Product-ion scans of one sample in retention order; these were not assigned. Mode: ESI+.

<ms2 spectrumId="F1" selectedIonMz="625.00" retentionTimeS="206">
<masses>84.960 91.055 96.962 97.969 140.068 191.082 201.047 279.095 312.195 347.121</masses>
<heights>100.00 17.69 18.31 22.92 23.38 29.61 70.17 71.53 21.18 42.21</heights>
</ms2>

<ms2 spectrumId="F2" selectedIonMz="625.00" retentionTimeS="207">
<masses>84.960 96.962 97.969 140.069 191.081 201.047 279.094 312.196 347.121 394.230</masses>
<heights>100.00 15.58 21.13 25.78 32.47 50.29 56.69 28.22 48.39 15.28</heights>
</ms2>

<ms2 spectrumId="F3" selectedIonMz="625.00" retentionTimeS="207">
<masses>84.960 91.054 97.969 140.068 191.081 201.047 279.094 312.198 347.121 394.234</masses>
<heights>100.00 15.94 19.91 26.17 30.05 53.37 55.62 35.03 53.91 17.96</heights>
</ms2>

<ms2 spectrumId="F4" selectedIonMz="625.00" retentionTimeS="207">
<masses>84.960 91.055 97.969 140.070 191.079 201.048 279.094 312.196 347.122 394.231</masses>
<heights>100.00 16.99 20.48 28.25 32.45 58.59 58.54 34.50 45.70 20.80</heights>
</ms2>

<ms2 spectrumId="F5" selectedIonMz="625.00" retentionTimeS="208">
<masses>84.960 97.970 140.069 201.047 279.095 287.111 312.197 347.122 392.215 394.232</masses>
<heights>100.00 23.75 25.93 66.11 75.10 24.15 47.92 29.13 20.29 25.66</heights>
</ms2>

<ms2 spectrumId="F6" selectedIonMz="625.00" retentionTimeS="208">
<masses>84.960 97.969 140.069 201.047 279.094 287.110 312.197 392.217 394.231 496.245</masses>
<heights>100.00 24.35 25.93 55.13 63.04 42.04 47.17 18.86 23.46 19.78</heights>
</ms2>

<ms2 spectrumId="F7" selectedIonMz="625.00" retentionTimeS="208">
<masses>84.960 97.969 140.069 201.047 275.148 279.095 287.110 312.195 394.231 496.242</masses>
<heights>100.00 18.66 25.63 60.99 16.47 65.23 64.89 44.12 26.29 19.60</heights>
</ms2>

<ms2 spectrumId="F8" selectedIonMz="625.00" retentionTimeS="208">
<masses>84.960 97.969 140.070 201.047 275.147 279.094 287.111 312.196 394.233 496.243</masses>
<heights>100.00 22.41 21.09 65.53 19.34 69.29 90.04 44.48 30.08 17.29</heights>
</ms2>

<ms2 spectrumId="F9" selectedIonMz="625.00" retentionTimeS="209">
<masses>84.960 91.055 97.969 140.069 201.047 279.094 287.110 312.196 394.231 417.175</masses>
<heights>74.27 16.15 15.03 14.88 52.10 47.90 100.00 48.58 23.83 15.31</heights>
</ms2>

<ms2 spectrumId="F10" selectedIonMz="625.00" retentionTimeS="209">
<masses>84.960 97.969 140.068 201.047 229.070 279.095 287.111 312.196 394.231 503.250</masses>
<heights>64.75 16.03 14.23 36.25 14.03 43.16 100.00 57.23 21.78 26.39</heights>
</ms2>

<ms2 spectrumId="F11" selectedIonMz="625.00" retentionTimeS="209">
<masses>84.960 97.969 201.047 279.095 287.111 288.115 312.196 394.233 496.244 503.251</masses>
<heights>50.20 10.55 28.25 32.50 100.00 11.38 53.91 18.02 11.30 35.28</heights>
</ms2>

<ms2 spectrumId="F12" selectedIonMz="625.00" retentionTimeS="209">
<masses>84.960 201.047 229.069 279.094 287.111 288.115 312.196 394.232 503.250 504.255</masses>
<heights>43.92 23.33 12.10 26.86 100.00 11.54 48.34 21.57 42.21 11.45</heights>
</ms2>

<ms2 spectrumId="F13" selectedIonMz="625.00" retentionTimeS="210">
<masses>84.960 201.047 229.071 279.095 287.111 288.115 312.196 394.232 503.252 504.254</masses>
<heights>37.23 22.01 14.45 23.72 100.00 10.47 30.15 24.37 34.03 8.44</heights>
</ms2>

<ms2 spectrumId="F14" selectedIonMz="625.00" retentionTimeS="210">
<masses>84.960 97.970 201.047 229.069 279.094 287.111 288.115 312.196 394.230 503.251</masses>
<heights>34.72 8.35 20.61 14.64 22.53 100.00 12.19 17.71 25.56 22.45</heights>
</ms2>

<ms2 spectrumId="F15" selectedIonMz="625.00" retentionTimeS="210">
<masses>84.960 97.969 201.047 229.069 279.095 287.111 288.114 312.196 394.231 503.250</masses>
<heights>31.98 7.71 18.27 14.29 18.82 100.00 10.67 8.28 24.68 11.76</heights>
</ms2>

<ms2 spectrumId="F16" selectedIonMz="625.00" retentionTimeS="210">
<masses>84.960 91.055 97.969 201.047 229.069 279.094 287.111 288.115 394.231 503.251</masses>
<heights>29.59 6.87 6.83 18.93 14.22 21.33 100.00 10.61 17.91 7.27</heights>
</ms2>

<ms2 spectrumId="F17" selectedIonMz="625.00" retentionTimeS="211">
<masses>84.960 113.024 201.047 229.069 279.095 287.111 288.114 394.232 433.207 617.150</masses>
<heights>29.20 7.21 18.30 15.33 17.81 100.00 10.58 15.30 8.00 7.85</heights>
</ms2>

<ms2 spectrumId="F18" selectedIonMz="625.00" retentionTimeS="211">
<masses>84.960 113.023 140.069 201.047 229.069 279.094 287.111 288.114 394.231 433.206</masses>
<heights>30.00 6.78 6.76 19.10 16.26 19.92 100.00 12.45 15.45 7.09</heights>
</ms2>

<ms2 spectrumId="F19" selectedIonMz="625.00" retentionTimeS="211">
<masses>84.960 97.969 113.024 201.048 229.069 279.095 287.111 288.114 394.231 496.245</masses>
<heights>27.49 7.08 7.71 17.69 17.68 19.02 100.00 9.34 11.24 6.14</heights>
</ms2>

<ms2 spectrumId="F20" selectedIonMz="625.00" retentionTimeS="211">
<masses>84.960 97.969 113.024 201.047 229.069 279.094 287.111 288.115 394.231 409.185</masses>
<heights>25.27 6.15 8.51 15.61 17.40 15.70 100.00 11.96 9.96 5.31</heights>
</ms2>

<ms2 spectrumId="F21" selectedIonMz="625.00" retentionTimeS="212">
<masses>84.960 97.969 113.023 140.069 201.047 229.069 279.094 287.111 288.114 394.232</masses>
<heights>20.91 5.45 6.26 4.89 14.11 17.60 15.01 100.00 11.00 9.11</heights>
</ms2>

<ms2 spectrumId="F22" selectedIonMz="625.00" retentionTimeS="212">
<masses>84.960 113.024 201.047 229.069 279.094 287.111 288.114 394.232 433.206 506.333</masses>
<heights>19.71 6.48 10.41 15.39 12.60 100.00 10.57 7.03 4.45 4.52</heights>
</ms2>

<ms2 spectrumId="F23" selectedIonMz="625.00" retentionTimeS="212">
<masses>84.960 113.024 201.046 229.069 279.096 287.111 288.115 394.232 433.204 506.331</masses>
<heights>17.65 7.11 8.99 15.77 10.70 100.00 11.09 6.51 5.22 4.42</heights>
</ms2>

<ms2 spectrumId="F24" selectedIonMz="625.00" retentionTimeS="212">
<masses>84.960 113.024 201.047 229.069 279.094 287.111 288.114 394.232 433.205 506.331</masses>
<heights>15.54 7.42 9.56 15.64 9.93 100.00 12.27 7.38 5.45 4.17</heights>
</ms2>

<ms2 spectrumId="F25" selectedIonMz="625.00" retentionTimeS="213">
<masses>84.960 113.023 201.047 229.068 279.094 287.111 288.115 394.232 433.205 506.334</masses>
<heights>17.99 7.39 10.53 18.41 11.09 100.00 12.46 10.49 5.70 5.44</heights>
</ms2>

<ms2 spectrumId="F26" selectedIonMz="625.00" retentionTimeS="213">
<masses>84.960 113.024 201.047 229.069 279.094 287.111 288.115 394.231 433.204 506.330</masses>
<heights>18.41 9.52 10.71 19.29 12.78 100.00 12.07 16.92 5.89 5.80</heights>
</ms2>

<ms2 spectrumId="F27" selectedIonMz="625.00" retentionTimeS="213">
<masses>84.960 113.023 201.047 229.069 279.094 287.111 288.114 394.231 409.184 506.331</masses>
<heights>20.91 7.49 11.57 21.96 12.41 100.00 10.91 21.51 7.12 6.26</heights>
</ms2>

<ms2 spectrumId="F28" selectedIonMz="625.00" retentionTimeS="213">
<masses>84.960 113.024 201.047 229.069 279.094 287.111 288.114 394.230 409.185 506.332</masses>
<heights>22.86 8.26 12.65 26.93 13.09 100.00 11.82 24.28 9.86 8.71</heights>
</ms2>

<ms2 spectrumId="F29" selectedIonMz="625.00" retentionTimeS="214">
<masses>84.960 113.024 201.047 229.069 279.094 287.111 288.114 394.231 409.184 506.332</masses>
<heights>25.81 7.20 14.59 35.94 16.74 100.00 12.19 28.25 10.68 11.04</heights>
</ms2>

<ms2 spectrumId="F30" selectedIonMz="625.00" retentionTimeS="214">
<masses>84.960 201.047 229.068 279.094 287.111 288.114 393.210 394.230 409.184 506.332</masses>
<heights>33.59 18.66 40.23 19.36 100.00 11.43 15.11 30.93 15.25 13.99</heights>
</ms2>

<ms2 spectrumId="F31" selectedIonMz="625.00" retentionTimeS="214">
<masses>84.960 201.047 229.068 279.095 287.110 393.209 394.228 407.190 409.184 506.331</masses>
<heights>45.39 24.98 47.02 24.51 100.00 34.77 33.23 19.13 16.60 22.36</heights>
</ms2>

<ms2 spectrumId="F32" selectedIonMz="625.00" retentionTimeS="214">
<masses>84.960 201.046 229.068 279.094 287.111 393.209 394.227 407.190 496.244 506.331</masses>
<heights>58.84 31.47 55.71 33.74 100.00 70.07 41.19 24.78 19.27 31.84</heights>
</ms2>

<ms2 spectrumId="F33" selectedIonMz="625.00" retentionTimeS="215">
<masses>84.960 201.048 229.069 279.094 287.111 393.210 394.225 407.189 496.245 506.332</masses>
<heights>48.90 33.52 53.47 36.28 79.79 100.00 43.33 26.71 17.57 33.98</heights>
</ms2>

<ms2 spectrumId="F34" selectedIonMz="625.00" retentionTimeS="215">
<masses>84.960 201.047 229.069 279.094 287.111 393.210 394.225 407.189 496.245 506.332</masses>
<heights>38.50 22.62 41.87 24.04 51.32 100.00 39.70 19.35 15.09 28.93</heights>
</ms2>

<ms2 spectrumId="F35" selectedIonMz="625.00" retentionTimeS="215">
<masses>84.960 201.047 229.068 279.095 287.110 393.210 394.225 407.189 496.245 506.332</masses>
<heights>30.44 18.77 30.71 16.09 37.21 100.00 44.36 13.51 12.87 32.74</heights>
</ms2>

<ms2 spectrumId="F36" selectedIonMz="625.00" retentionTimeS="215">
<masses>84.960 201.047 229.069 279.095 287.111 393.210 394.225 407.190 496.244 506.332</masses>
<heights>24.74 13.13 24.41 14.65 31.20 100.00 42.50 11.51 7.35 33.37</heights>
</ms2>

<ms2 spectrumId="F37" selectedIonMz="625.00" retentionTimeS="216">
<masses>84.960 201.047 229.069 279.095 287.111 393.210 394.225 395.231 407.188 506.332</masses>
<heights>20.47 12.84 19.87 14.33 25.93 100.00 43.24 7.01 8.27 33.33</heights>
</ms2>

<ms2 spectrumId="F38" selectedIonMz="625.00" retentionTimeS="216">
<masses>84.960 201.047 229.069 279.096 287.111 393.210 394.224 407.189 506.331 507.335</masses>
<heights>19.34 12.32 19.03 12.84 22.11 100.00 38.18 7.18 28.81 7.05</heights>
</ms2>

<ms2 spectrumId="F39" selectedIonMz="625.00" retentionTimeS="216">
<masses>84.960 201.047 229.069 279.094 287.111 312.196 393.210 394.222 407.189 506.332</masses>
<heights>20.47 11.90 18.65 14.01 23.57 6.51 100.00 31.30 6.62 24.16</heights>
</ms2>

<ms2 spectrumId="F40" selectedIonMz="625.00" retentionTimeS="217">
<masses>84.960 201.047 229.069 279.094 287.111 312.196 393.210 394.220 407.189 506.332</masses>
<heights>19.92 10.55 19.58 12.01 22.89 6.53 100.00 27.71 6.89 20.94</heights>
</ms2>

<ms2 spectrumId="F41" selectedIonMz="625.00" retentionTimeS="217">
<masses>84.960 201.047 229.068 279.093 287.111 312.196 393.210 394.219 407.190 506.332</masses>
<heights>17.71 10.58 18.07 10.67 24.01 8.78 100.00 22.34 6.88 20.61</heights>
</ms2>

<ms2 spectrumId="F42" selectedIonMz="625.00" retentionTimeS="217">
<masses>84.960 201.047 229.069 279.095 287.111 312.196 393.209 394.219 407.189 506.332</masses>
<heights>18.44 10.00 17.59 10.16 21.78 9.34 100.00 23.56 6.52 27.76</heights>
</ms2>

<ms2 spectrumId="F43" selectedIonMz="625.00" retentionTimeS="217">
<masses>84.960 201.047 229.069 279.095 287.111 312.197 393.209 394.219 407.188 506.332</masses>
<heights>19.70 10.07 15.22 12.63 20.83 12.15 100.00 23.63 7.12 30.54</heights>
</ms2>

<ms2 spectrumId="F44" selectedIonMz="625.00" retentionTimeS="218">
<masses>84.960 201.047 229.069 279.095 287.111 312.197 393.210 394.222 407.190 506.331</masses>
<heights>19.18 9.96 13.94 11.98 16.59 13.79 100.00 28.30 6.91 25.90</heights>
</ms2>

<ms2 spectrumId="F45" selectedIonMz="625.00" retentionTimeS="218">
<masses>84.960 201.047 229.069 279.094 287.111 312.196 393.210 394.222 407.188 506.333</masses>
<heights>14.88 12.03 10.82 11.38 13.45 9.86 100.00 32.81 6.97 19.34</heights>
</ms2>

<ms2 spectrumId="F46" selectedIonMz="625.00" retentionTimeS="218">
<masses>84.960 201.048 229.069 279.094 287.111 312.196 393.209 394.222 407.189 506.331</masses>
<heights>11.85 7.58 7.24 6.77 9.11 4.89 100.00 30.98 7.53 9.32</heights>
</ms2>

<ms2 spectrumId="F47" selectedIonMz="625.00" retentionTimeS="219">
<masses>84.960 201.047 279.094 362.243 393.210 394.215 407.189 506.333</masses>
<heights>10.52 5.27 5.87 4.86 100.00 18.85 5.46 4.01</heights>
</ms2>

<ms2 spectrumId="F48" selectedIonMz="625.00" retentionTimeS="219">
<masses>84.960 107.049 201.047 279.093 362.242 393.210 394.215 407.189 496.243 506.331</masses>
<heights>16.75 4.18 8.74 10.74 10.41 100.00 19.27 5.73 5.67 6.44</heights>
</ms2>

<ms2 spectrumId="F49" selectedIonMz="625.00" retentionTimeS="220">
<masses>84.960 107.049 201.048 279.094 362.242 393.210 394.215 439.157 496.248 506.330</masses>
<heights>30.93 11.88 19.45 19.27 19.27 100.00 15.97 8.61 11.18 11.88</heights>
</ms2>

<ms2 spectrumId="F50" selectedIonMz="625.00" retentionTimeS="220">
<masses>84.960 107.050 201.047 279.094 362.242 393.209 394.213 439.158 496.244 506.332</masses>
<heights>66.11 36.28 38.21 39.99 40.36 100.00 17.81 21.41 22.42 30.98</heights>
</ms2>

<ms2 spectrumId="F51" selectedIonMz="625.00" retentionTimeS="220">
<masses>84.960 91.055 107.049 201.047 216.062 279.094 362.242 393.209 496.245 506.331</masses>
<heights>100.00 25.93 66.80 63.92 26.83 64.21 46.41 59.28 37.48 49.88</heights>
</ms2>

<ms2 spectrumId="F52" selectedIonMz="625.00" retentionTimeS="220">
<masses>84.960 107.050 201.047 216.061 279.094 362.242 393.210 496.246 506.333 575.354</masses>
<heights>100.00 79.25 65.09 31.08 67.97 29.69 30.30 33.11 54.93 25.12</heights>
</ms2>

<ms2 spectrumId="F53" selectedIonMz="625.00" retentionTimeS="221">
<masses>84.960 97.970 107.049 166.054 201.047 216.061 279.093 289.162 496.246 506.332</masses>
<heights>100.00 25.51 65.14 27.81 51.86 40.75 59.91 24.66 45.68 62.30</heights>
</ms2>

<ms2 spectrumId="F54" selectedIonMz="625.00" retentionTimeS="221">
<masses>84.960 107.050 140.069 166.055 201.047 216.061 279.094 289.161 496.245 506.332</masses>
<heights>100.00 52.73 25.22 29.39 67.92 36.55 76.07 32.03 40.82 71.39</heights>
</ms2>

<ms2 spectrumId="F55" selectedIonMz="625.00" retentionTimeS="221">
<masses>84.960 91.054 107.050 166.055 201.047 216.061 279.093 289.163 496.245 506.331</masses>
<heights>100.00 23.69 40.75 26.27 62.94 32.52 63.96 34.91 39.92 93.21</heights>
</ms2>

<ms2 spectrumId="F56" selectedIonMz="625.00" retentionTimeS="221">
<masses>84.960 107.050 140.069 201.047 216.062 279.094 289.164 496.244 506.332 507.335</masses>
<heights>67.24 16.78 16.49 39.04 21.81 46.29 35.35 29.81 100.00 22.88</heights>
</ms2>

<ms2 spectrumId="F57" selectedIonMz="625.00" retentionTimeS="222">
<masses>84.960 97.969 140.069 201.048 216.061 279.094 289.163 496.245 506.332 507.335</masses>
<heights>45.07 12.37 11.55 30.49 11.65 31.47 23.50 22.74 100.00 25.68</heights>
</ms2>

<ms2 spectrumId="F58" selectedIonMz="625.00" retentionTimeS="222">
<masses>84.960 97.969 107.050 140.069 201.047 279.094 289.163 496.246 506.332 507.335</masses>
<heights>43.90 9.30 9.11 9.98 24.60 25.42 20.57 22.13 100.00 21.36</heights>
</ms2>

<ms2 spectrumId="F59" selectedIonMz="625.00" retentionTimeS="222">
<masses>84.960 97.969 107.050 140.069 201.047 279.094 289.162 496.245 506.331 507.334</masses>
<heights>52.98 11.89 11.17 12.51 29.59 36.25 19.48 30.03 100.00 22.22</heights>
</ms2>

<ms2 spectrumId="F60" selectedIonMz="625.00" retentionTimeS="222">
<masses>84.960 97.970 140.070 201.048 279.094 289.163 303.143 496.245 506.332 507.336</masses>
<heights>68.55 15.98 16.33 45.21 46.36 25.20 15.98 44.90 100.00 23.91</heights>
</ms2>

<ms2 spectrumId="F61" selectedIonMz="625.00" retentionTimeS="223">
<masses>84.960 91.055 140.068 201.047 279.094 289.162 477.233 496.245 506.330 507.335</masses>
<heights>100.00 24.08 29.66 59.47 62.84 28.93 26.64 68.41 97.36 25.29</heights>
</ms2>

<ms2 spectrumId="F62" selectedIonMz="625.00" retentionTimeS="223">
<masses>84.960 91.054 97.969 112.113 201.048 279.093 289.165 477.231 496.244 506.331</masses>
<heights>100.00 21.30 21.50 21.86 55.76 50.54 24.21 22.23 66.02 63.92</heights>
</ms2>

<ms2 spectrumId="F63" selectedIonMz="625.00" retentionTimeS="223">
<masses>84.960 97.970 140.069 201.047 279.093 289.163 310.182 477.232 496.246 506.331</masses>
<heights>100.00 26.39 26.64 60.30 61.62 25.37 27.47 27.27 79.00 52.20</heights>
</ms2>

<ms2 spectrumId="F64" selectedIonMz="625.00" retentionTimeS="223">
<masses>84.960 112.112 201.047 265.104 279.094 310.181 477.230 496.245 497.246 506.332</masses>
<heights>85.01 23.50 54.59 21.14 45.78 21.72 21.59 100.00 22.39 49.54</heights>
</ms2>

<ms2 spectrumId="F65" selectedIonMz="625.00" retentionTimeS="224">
<masses>84.960 97.969 112.113 201.047 279.095 289.164 310.181 496.244 497.249 506.331</masses>
<heights>61.04 15.77 17.66 38.77 42.99 15.92 19.19 100.00 29.00 51.27</heights>
</ms2>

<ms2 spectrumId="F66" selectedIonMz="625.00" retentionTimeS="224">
<masses>84.960 201.047 279.094 310.181 477.230 496.245 497.248 506.332 507.334 518.226</masses>
<heights>34.81 23.25 24.01 16.42 10.52 100.00 27.17 39.40 11.37 15.89</heights>
</ms2>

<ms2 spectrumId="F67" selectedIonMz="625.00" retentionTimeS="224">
<masses>84.960 201.047 279.094 310.180 478.235 479.221 496.245 497.248 506.332 518.227</masses>
<heights>22.73 13.83 15.31 10.85 6.79 10.30 100.00 29.47 25.95 16.17</heights>
</ms2>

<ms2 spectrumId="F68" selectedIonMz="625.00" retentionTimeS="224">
<masses>84.960 201.047 279.094 310.180 478.234 479.220 496.244 497.248 506.331 518.226</masses>
<heights>17.59 11.07 10.78 8.72 7.25 11.54 100.00 28.17 17.55 16.37</heights>
</ms2>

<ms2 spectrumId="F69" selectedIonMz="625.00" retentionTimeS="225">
<masses>84.960 201.047 279.095 310.180 478.235 479.222 496.245 497.247 506.331 518.227</masses>
<heights>17.37 12.04 11.96 7.65 7.05 10.27 100.00 26.61 12.16 14.51</heights>
</ms2>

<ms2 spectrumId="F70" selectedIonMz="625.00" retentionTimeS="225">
<masses>84.960 201.047 279.094 408.146 477.231 479.221 496.245 497.248 506.330 518.226</masses>
<heights>22.42 11.88 13.15 7.48 8.26 10.34 100.00 26.03 8.25 16.04</heights>
</ms2>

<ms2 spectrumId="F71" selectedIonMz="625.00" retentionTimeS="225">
<masses>84.960 140.069 201.047 279.095 477.231 478.235 479.220 496.245 497.248 518.228</masses>
<heights>29.79 7.18 16.94 20.02 13.72 9.12 9.84 100.00 27.71 15.91</heights>
</ms2>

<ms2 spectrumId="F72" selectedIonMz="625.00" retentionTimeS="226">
<masses>84.960 140.069 201.047 279.094 319.174 477.232 479.223 496.245 497.249 518.227</masses>
<heights>49.78 12.03 29.22 32.08 12.01 25.17 11.55 100.00 28.00 14.97</heights>
</ms2>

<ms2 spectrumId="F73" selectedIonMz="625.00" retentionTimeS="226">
<masses>84.960 97.969 140.069 201.047 279.094 319.173 429.159 477.231 496.244 497.248</masses>
<heights>83.45 19.26 19.12 46.97 61.43 21.19 22.49 40.89 100.00 25.17</heights>
</ms2>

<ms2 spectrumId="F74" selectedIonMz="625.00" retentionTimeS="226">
<masses>84.960 97.969 140.069 201.047 279.095 319.173 429.158 436.220 477.232 496.246</masses>
<heights>100.00 20.89 27.73 55.52 62.01 22.20 22.09 19.58 30.32 65.97</heights>
</ms2>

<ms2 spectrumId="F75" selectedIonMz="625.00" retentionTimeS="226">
<masses>84.960 91.055 97.969 140.069 201.047 279.094 362.241 429.160 477.232 496.246</masses>
<heights>100.00 19.24 25.63 29.39 62.70 72.22 23.30 17.24 22.13 55.47</heights>
</ms2>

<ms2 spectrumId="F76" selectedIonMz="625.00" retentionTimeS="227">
<masses>84.960 91.055 97.969 140.069 201.047 279.094 347.171 362.242 451.217 496.245</masses>
<heights>100.00 17.25 21.31 20.24 61.08 70.90 16.92 27.47 16.39 45.00</heights>
</ms2>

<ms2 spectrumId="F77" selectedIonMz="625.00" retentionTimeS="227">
<masses>84.960 91.054 97.969 140.069 201.047 279.095 362.241 437.236 451.219 496.245</masses>
<heights>100.00 15.58 21.79 21.09 49.37 56.49 28.52 22.46 18.21 39.97</heights>
</ms2>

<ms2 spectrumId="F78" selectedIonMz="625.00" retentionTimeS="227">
<masses>84.960 91.055 97.970 140.069 201.048 279.095 362.243 437.235 451.216 496.246</masses>
<heights>100.00 19.21 26.05 29.32 58.69 71.78 40.53 38.04 29.13 58.50</heights>
</ms2>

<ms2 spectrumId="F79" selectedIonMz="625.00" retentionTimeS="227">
<masses>84.960 97.969 140.068 201.047 279.095 362.243 437.237 451.217 493.299 496.245</masses>
<heights>100.00 20.46 22.06 49.15 55.13 36.28 74.95 29.37 17.87 65.82</heights>
</ms2>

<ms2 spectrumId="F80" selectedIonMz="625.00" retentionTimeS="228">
<masses>84.960 97.969 140.068 201.047 279.095 362.242 437.236 438.239 451.216 496.245</masses>
<heights>76.66 19.76 17.00 43.07 50.49 33.45 100.00 18.71 30.93 65.53</heights>
</ms2>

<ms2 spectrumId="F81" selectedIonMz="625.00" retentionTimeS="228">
<masses>84.960 97.969 140.069 201.047 279.094 362.241 437.236 438.239 451.217 496.245</masses>
<heights>48.05 12.28 11.33 28.98 34.94 21.66 100.00 15.86 23.45 43.14</heights>
</ms2>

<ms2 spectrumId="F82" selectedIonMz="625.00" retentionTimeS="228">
<masses>84.960 97.969 140.069 201.047 279.093 362.242 437.237 438.240 451.215 496.245</masses>
<heights>36.43 8.73 8.04 24.05 23.02 20.40 100.00 19.21 16.13 28.08</heights>
</ms2>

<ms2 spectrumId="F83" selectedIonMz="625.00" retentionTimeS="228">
<masses>84.960 97.969 201.047 279.094 333.189 362.242 437.236 438.240 451.217 496.244</masses>
<heights>26.95 5.71 15.84 17.15 6.83 19.35 100.00 17.94 14.14 14.83</heights>
</ms2>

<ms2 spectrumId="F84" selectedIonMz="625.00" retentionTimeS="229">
<masses>84.960 97.969 201.047 249.196 279.094 362.242 437.236 438.240 451.216 496.245</masses>
<heights>21.15 5.60 13.45 5.74 13.42 21.74 100.00 18.92 9.98 9.66</heights>
</ms2>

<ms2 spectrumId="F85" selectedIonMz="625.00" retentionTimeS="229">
<masses>84.960 97.969 201.047 249.198 279.094 362.241 437.236 438.239 451.215 496.245</masses>
<heights>18.10 4.83 10.94 4.71 11.51 17.74 100.00 17.20 8.03 6.32</heights>
</ms2>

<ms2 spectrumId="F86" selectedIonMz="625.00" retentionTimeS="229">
<masses>84.960 140.069 201.047 249.197 279.094 362.241 437.236 438.239 451.215 496.245</masses>
<heights>15.92 4.28 10.03 4.15 10.98 13.51 100.00 17.66 6.99 4.24</heights>
</ms2>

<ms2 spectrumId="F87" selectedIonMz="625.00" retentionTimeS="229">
<masses>84.960 201.047 279.094 362.242 437.235 438.239 451.216 533.262</masses>
<heights>16.63 10.48 11.60 9.52 100.00 18.10 6.94 4.65</heights>
</ms2>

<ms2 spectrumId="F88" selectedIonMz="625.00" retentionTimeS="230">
<masses>84.960 201.047 279.095 362.241 437.236 438.239 451.216 533.262</masses>
<heights>16.93 10.27 10.79 4.78 100.00 16.94 6.39 5.65</heights>
</ms2>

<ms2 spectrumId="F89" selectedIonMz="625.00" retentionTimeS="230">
<masses>84.960 97.970 201.048 279.095 437.236 438.240 451.216 496.245 533.261</masses>
<heights>17.29 4.72 9.94 10.55 100.00 19.26 6.06 4.17 4.24</heights>
</ms2>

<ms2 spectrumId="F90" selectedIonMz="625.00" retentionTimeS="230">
<masses>84.960 97.969 201.047 279.095 437.236 438.239 451.216</masses>
<heights>18.09 4.28 11.77 11.92 100.00 17.50 5.43</heights>
</ms2>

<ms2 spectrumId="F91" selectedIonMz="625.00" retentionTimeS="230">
<masses>84.960 133.086 140.069 201.047 279.094 437.236 438.239 451.217 496.245</masses>
<heights>14.38 4.31 4.03 9.50 10.05 100.00 18.49 5.75 4.56</heights>
</ms2>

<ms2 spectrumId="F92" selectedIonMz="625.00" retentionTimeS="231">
<masses>84.960 201.047 279.095 437.236 438.240 451.215</masses>
<heights>11.83 7.37 7.57 100.00 19.08 5.06</heights>
</ms2>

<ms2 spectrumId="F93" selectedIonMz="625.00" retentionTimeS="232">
<masses>84.960 201.047 279.094 437.236 438.239 451.215 496.244</masses>
<heights>14.59 8.70 8.72 100.00 17.52 7.27 10.74</heights>
</ms2>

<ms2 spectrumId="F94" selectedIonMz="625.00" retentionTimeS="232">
<masses>84.960 91.055 140.069 201.047 279.095 437.236 438.239 451.215 496.245 497.248</masses>
<heights>25.66 8.72 6.60 15.17 17.22 100.00 18.62 7.71 26.46 8.00</heights>
</ms2>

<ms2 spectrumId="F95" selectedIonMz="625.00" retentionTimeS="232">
<masses>84.960 91.054 140.068 192.103 201.048 279.094 437.236 438.240 496.245 497.249</masses>
<heights>49.83 18.80 12.79 12.28 30.27 30.71 100.00 14.86 55.96 15.37</heights>
</ms2>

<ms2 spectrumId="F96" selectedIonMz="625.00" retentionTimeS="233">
<masses>84.960 91.055 97.969 140.069 192.103 201.047 279.094 437.236 496.244 497.250</masses>
<heights>100.00 36.82 22.03 22.01 35.03 56.88 61.52 80.08 93.75 33.15</heights>
</ms2>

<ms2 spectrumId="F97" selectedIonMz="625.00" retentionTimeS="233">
<masses>84.960 91.054 97.969 192.102 201.047 279.095 437.235 496.245 497.248 507.318</masses>
<heights>100.00 37.13 27.20 54.83 60.06 65.67 35.96 79.20 28.03 23.01</heights>
</ms2>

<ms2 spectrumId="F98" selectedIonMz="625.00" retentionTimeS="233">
<masses>84.960 91.054 97.969 140.068 150.091 192.102 201.047 279.094 496.246 507.316</masses>
<heights>100.00 35.47 23.46 24.58 23.57 72.27 61.18 69.58 55.08 21.53</heights>
</ms2>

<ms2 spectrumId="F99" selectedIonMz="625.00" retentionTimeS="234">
<masses>84.960 91.055 97.969 140.069 149.024 150.092 192.103 201.047 279.094 496.244</masses>
<heights>99.22 39.04 27.05 25.56 20.28 29.05 100.00 67.82 70.75 42.24</heights>
</ms2>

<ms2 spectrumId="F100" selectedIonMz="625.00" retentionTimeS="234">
<masses>84.960 91.055 97.969 140.068 150.092 192.102 201.047 279.094 496.244 507.319</masses>
<heights>96.73 36.50 24.18 23.46 36.16 100.00 57.71 65.43 35.62 26.56</heights>
</ms2>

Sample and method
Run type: pooled QC
Method: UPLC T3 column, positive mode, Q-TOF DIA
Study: CoverCrop RootExudates LCMS/MS DIA
